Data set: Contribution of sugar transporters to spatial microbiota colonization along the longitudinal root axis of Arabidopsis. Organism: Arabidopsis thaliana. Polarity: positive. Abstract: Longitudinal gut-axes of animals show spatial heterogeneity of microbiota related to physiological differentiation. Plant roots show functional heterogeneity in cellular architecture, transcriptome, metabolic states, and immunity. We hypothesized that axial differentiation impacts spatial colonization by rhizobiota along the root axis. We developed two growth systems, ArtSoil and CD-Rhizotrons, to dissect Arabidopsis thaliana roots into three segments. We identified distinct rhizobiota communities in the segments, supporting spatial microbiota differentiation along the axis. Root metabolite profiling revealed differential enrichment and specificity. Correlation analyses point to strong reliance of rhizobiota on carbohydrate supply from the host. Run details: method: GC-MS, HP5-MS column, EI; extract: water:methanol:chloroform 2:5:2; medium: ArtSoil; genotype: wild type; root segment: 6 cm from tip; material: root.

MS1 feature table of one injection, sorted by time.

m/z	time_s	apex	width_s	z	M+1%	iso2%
333.146	1290	3.5e3	2	-	-	-
69.028	1290	2.9e3	4	-	-	-
118.994	1290	2.7e3	23	-	-	-
129.067	1290	2.3e4	2	-	-	-
361.156	1290	1.8e4	2	1	35	24
139.070	1290	1.3e4	2	1	9	7
159.044	1290	1.3e4	1	1	14	-
117.033	1290	1.2e4	2	1	11	-
169.063	1290	1.2e4	2	-	-	-
103.053	1290	1.2e4	2	1	12	-
319.146	1290	1.1e4	2	1	34	18
243.110	1290	9.6e3	2	1	26	-
257.108	1290	9.4e3	2	1	22	40
143.048	1290	7.8e3	2	-	-	-
271.107	1290	7.5e3	2	1	27	-
93.066	1290	6.2e3	2	1	14	-
233.094	1290	5.8e3	3	1	27	17
220.093	1290	5.0e3	2	-	-	-
332.151	1290	4.9e3	2	-	-	-
107.046	1290	4.6e3	2	-	-	-
116.027	1290	4.2e3	2	-	-	-
155.053	1290	3.5e3	2	-	-	-
81.031	1290	3.4e3	2	-	-	-
103.016	1290	3.1e3	3	-	-	-
109.059	1290	3.0e3	1	-	-	-
101.038	1290	3.0e3	2	-	-	-
273.097	1290	2.9e3	2	1	29	29
215.082	1290	2.6e3	2	-	-	-
305.132	1290	1.4e4	2	1	34	21
245.096	1290	3.4e3	2	-	-	-
170.068	1290	2.9e3	3	-	-	-
318.138	1291	6.8e3	2	-	-	-
293.130	1291	3.5e3	2	1	23	-
265.100	1291	2.9e3	2	-	-	-
171.076	1291	2.8e3	2	-	-	-
433.194	1291	1.3e4	2	1	44	26
593.243	1291	8.2e3	2	1	52	32
289.119	1291	7.2e3	2	1	26	49
230.106	1291	5.4e3	2	-	-	-
569.243	1291	4.7e3	2	1	46	35
683.290	1291	3.7e3	2	1	60	39
343.147	1291	3.5e3	2	-	-	-
192.987	1291	2.8e3	1	-	-	-
523.240	1291	2.8e3	2	1	40	39
327.015	1294	6.3e3	16	-	-	-
297.106	1294	3.3e3	2	1	22	-
133.015	1295	5.6e3	3	-	-	-
192.990	1295	2.8e3	4	-	-	-
192.987	1297	3.1e3	1	-	-	-
218.095	1298	4.4e3	8	-	-	-
133.041	1298	3.1e3	2	-	-	-
192.991	1298	3.0e3	8	-	-	-
133.015	1299	5.7e3	3	-	-	-
117.033	1300	3.1e3	5	-	-	-
129.067	1301	4.3e3	7	-	-	-
361.156	1302	7.0e3	2	1	34	20
331.053	1303	4.1e3	50	-	-	-
221.078	1304	9.6e3	4	1	26	17
369.110	1304	3.1e3	2	-	-	-
295.095	1304	4.2e3	2	-	-	-
343.021	1306	3.1e3	5	-	-	-
324.980	1306	3.1e3	2	-	-	-
192.991	1310	3.1e3	7	-	-	-
293.128	1310	8.2e3	2	-	-	-
133.045	1310	6.8e3	2	-	-	-
89.039	1310	4.1e3	2	1	12	-
233.091	1310	3.5e3	2	-	-	-
81.031	1310	3.5e3	2	-	-	-
119.043	1310	3.3e3	1	-	-	-
241.098	1310	3.1e3	1	-	-	-
129.067	1311	2.1e4	2	-	-	-
129.032	1311	1.5e4	2	-	-	-
309.124	1311	1.4e4	2	1	25	-
103.053	1311	1.3e4	2	1	13	-
331.146	1311	1.1e4	2	1	35	-
319.147	1311	1.0e4	2	1	35	15
117.034	1311	9.8e3	2	1	12	-
219.087	1311	9.6e3	2	-	-	-
133.011	1311	9.4e3	13	-	-	-
189.070	1311	9.1e3	2	-	-	-
293.125	1311	8.8e3	1	-	-	-
232.087	1311	8.7e3	2	-	-	-
305.132	1311	7.8e3	2	-	-	-
245.104	1311	7.2e3	2	-	-	-
236.114	1311	6.9e3	2	-	-	-
235.106	1311	6.3e3	2	-	-	-
294.109	1311	6.3e3	2	-	-	-
229.100	1311	6.2e3	2	-	-	-
157.064	1311	5.8e3	2	-	-	-
231.087	1311	5.4e3	1	-	-	-
203.084	1311	4.9e3	2	-	-	-
143.050	1311	4.8e3	1	-	-	-
192.085	1311	4.8e3	4	-	-	-
333.155	1311	4.1e3	2	-	-	-
118.995	1311	3.5e3	7	-	-	-
161.057	1311	3.4e3	2	-	-	-
327.146	1311	3.3e3	2	-	-	-
345.126	1311	3.2e3	2	-	-	-
162.062	1311	3.1e3	2	-	-	-
252.109	1311	3.1e3	2	-	-	-
